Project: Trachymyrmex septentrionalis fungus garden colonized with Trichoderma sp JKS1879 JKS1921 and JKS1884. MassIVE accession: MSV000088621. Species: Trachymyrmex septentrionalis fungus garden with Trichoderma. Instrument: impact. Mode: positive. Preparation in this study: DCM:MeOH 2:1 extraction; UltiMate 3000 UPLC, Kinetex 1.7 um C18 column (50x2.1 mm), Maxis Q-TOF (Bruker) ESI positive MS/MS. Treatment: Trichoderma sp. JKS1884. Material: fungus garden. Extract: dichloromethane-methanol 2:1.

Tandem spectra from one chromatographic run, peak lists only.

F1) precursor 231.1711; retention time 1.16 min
116.0746 (100), 117.0778 (13), 124.0920 (7), 131.0877 (7), 132.1021 (10), 161.0981 (6), 169.1365 (6), 170.0788 (6), 202.0532 (6), 229.1535 (7)

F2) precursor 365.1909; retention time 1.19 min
120.0884 (25), 128.1115 (100), 132.0704 (15), 136.0770 (20), 166.0485 (21), 188.0949 (18), 203.1391 (22), 223.1553 (17), 230.1390 (15), 281.1481 (15)

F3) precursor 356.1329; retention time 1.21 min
116.0729 (20), 120.0861 (22), 130.0692 (16), 132.0836 (100), 133.0562 (50), 178.0867 (28), 197.1292 (13), 207.1143 (12), 214.1581 (13), 310.1283 (16)

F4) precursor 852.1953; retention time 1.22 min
116.0744 (9), 185.1643 (6), 229.1542 (48), 230.1581 (7), 231.1717 (100), 232.1735 (18), 233.1515 (9), 622.0280 (95), 623.0172 (8), 623.0499 (8)

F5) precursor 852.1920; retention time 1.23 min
116.0768 (13), 132.1080 (6), 185.1657 (6), 229.1567 (44), 230.1560 (8), 231.1710 (100), 232.1732 (14), 233.1506 (11), 622.0298 (76), 623.0389 (8)

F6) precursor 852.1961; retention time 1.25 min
116.0735 (8), 132.1063 (5), 185.1660 (9), 229.1558 (58), 230.1644 (4), 231.1719 (100), 232.1714 (13), 233.1522 (10), 622.0291 (79), 623.0366 (11)

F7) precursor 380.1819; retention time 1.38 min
120.0856 (100), 121.0859 (10), 136.0798 (28), 173.1372 (10), 176.0878 (21), 189.0866 (14), 202.0717 (18), 219.1495 (14), 221.1039 (22), 279.1369 (11)

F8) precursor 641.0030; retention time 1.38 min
192.0655 (32), 215.1015 (22), 259.1139 (23), 314.1038 (23), 359.1671 (23), 539.9990 (21), 601.9796 (34), 602.0195 (100), 603.0419 (43), 641.0068 (40)

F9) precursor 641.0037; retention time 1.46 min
201.0917 (11), 232.0269 (10), 259.0902 (12), 289.1259 (10), 319.1508 (12), 350.1368 (11), 494.1384 (11), 582.0172 (23), 602.0189 (100), 603.0444 (14)

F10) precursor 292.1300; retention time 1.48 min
110.0769 (4), 119.0545 (13), 120.0835 (7), 130.0699 (7), 136.0783 (100), 144.0830 (7), 146.0631 (21), 159.0937 (5), 188.0714 (44), 189.0746 (11)

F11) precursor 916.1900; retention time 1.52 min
121.0704 (5), 132.1046 (4), 136.0794 (95), 137.0837 (15), 249.1646 (8), 278.1393 (6), 293.1711 (8), 295.1653 (100), 296.1687 (14), 622.0316 (18)

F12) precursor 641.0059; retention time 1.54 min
213.1244 (20), 216.1090 (11), 249.1687 (15), 322.0792 (12), 331.9576 (11), 415.2438 (12), 540.0208 (15), 602.0190 (100), 603.0212 (28), 622.0293 (12)
